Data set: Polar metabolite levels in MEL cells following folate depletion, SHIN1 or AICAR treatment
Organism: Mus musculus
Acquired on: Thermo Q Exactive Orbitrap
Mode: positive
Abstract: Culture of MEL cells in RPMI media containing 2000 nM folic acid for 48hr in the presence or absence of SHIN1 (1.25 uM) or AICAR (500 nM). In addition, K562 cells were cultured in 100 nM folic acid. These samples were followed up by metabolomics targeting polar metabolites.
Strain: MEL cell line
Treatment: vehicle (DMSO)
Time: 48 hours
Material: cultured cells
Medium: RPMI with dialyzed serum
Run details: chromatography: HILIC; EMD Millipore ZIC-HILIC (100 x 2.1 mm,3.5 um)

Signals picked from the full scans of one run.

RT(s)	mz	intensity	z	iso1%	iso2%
358	370.234	7.9e5	-	-	-
358	276.196	6.2e5	-	-	-
358	324.093	6.1e5	-	-	-
358	245.066	4.4e5	-	-	-
358	300.120	3.4e5	-	-	-
358	377.251	3.4e5	-	-	-
359	138.116	1.4e6	-	-	-
360	259.093	2.7e6	-	-	-
360	263.076	1.6e6	-	-	-
360	87.100	1.1e6	-	-	-
360	261.108	7.0e5	-	-	-
360	119.090	3.7e5	-	-	-
360	145.061	2.9e5	-	-	-
362	126.103	1.8e6	-	-	-
362	83.060	1.8e6	-	-	-
362	149.082	1.8e6	-	-	-
362	101.071	1.5e6	-	-	-
362	103.087	1.1e6	-	-	-
362	99.055	1.1e6	-	-	-
362	151.098	9.0e5	-	-	-
362	122.072	8.9e5	-	-	-
362	87.092	8.7e5	-	-	-
362	110.071	7.2e5	-	-	-
362	157.109	6.2e5	-	-	-
362	117.066	4.3e5	-	-	-
362	165.114	4.1e5	-	-	-
362	115.087	3.9e5	-	-	-
362	138.103	3.2e5	-	-	-
365	152.082	2.9e5	-	-	-
366	172.108	1.5e6	-	-	-
366	137.046	1.3e6	-	-	-
366	269.088	4.5e5	1	4	-
368	227.103	8.5e5	-	-	-
368	176.092	7.6e5	-	-	-
368	186.040	5.9e5	-	-	-
368	260.096	3.4e5	-	-	-
369	245.113	8.5e5	-	-	-
369	329.096	3.3e5	-	-	-
369	278.106	3.3e5	-	-	-
369	127.087	3.1e5	-	-	-
370	81.045	1.8e6	-	-	-
370	83.060	1.7e6	-	-	-
370	140.082	1.2e6	-	-	-
370	149.082	1.2e6	-	-	-
370	101.071	1.2e6	-	-	-
370	137.082	1.1e6	-	-	-
370	99.055	7.8e5	-	-	-
370	167.093	6.5e5	-	-	-
370	179.093	5.8e5	-	-	-
370	158.093	5.4e5	-	-	-
370	111.092	4.6e5	-	-	-
370	155.093	4.1e5	-	-	-
370	128.082	3.6e5	-	-	-
370	136.087	3.6e5	-	-	-
370	97.076	3.3e5	-	-	-
370	117.066	2.9e5	-	-	-
372	103.087	1.1e6	-	-	-
372	157.061	8.6e5	-	-	-
372	276.119	3.5e5	-	-	-
373	282.120	1.6e6	-	-	-
373	303.130	8.3e5	1	13	-
373	293.118	5.0e5	1	27	3
375	138.076	2.7e6	-	-	-
375	192.051	1.8e6	-	-	-
375	331.114	4.0e5	-	-	-
376	274.104	3.3e5	-	-	-
378	201.135	1.2e6	-	-	-
378	90.091	5.9e5	-	-	-
378	218.114	4.2e5	-	-	-
378	178.071	3.2e5	-	-	-
378	174.080	2.9e5	-	-	-
379	205.097	7.5e5	-	-	-
379	133.032	5.1e5	-	-	-
379	109.063	4.6e5	-	-	-
381	143.082	2.1e6	-	-	-
381	103.058	1.6e6	-	-	-
381	84.045	1.1e6	-	-	-
381	188.071	6.3e5	-	-	-
381	155.069	4.6e5	-	-	-
382	90.055	1.6e6	-	-	-
382	104.107	1.1e6	-	-	-
382	72.045	7.0e5	-	-	-
382	307.076	2.1e6	-	-	-
382	301.120	9.9e5	-	-	-
382	281.080	7.1e5	-	-	-
382	331.151	4.5e5	-	-	-
383	204.100	2.4e6	-	-	-
383	217.082	2.1e6	-	-	-
383	107.061	5.8e5	-	-	-
383	172.072	5.5e5	-	-	-
383	228.103	5.3e5	-	-	-
383	184.024	4.3e5	-	-	-
383	121.076	3.8e5	-	-	-
383	120.070	2.9e5	-	-	-
385	229.099	2.0e6	-	-	-
385	98.071	1.6e6	-	-	-
385	137.082	1.0e6	-	-	-
385	137.071	9.6e5	-	-	-
385	253.080	8.6e5	-	-	-
385	167.082	8.2e5	-	-	-
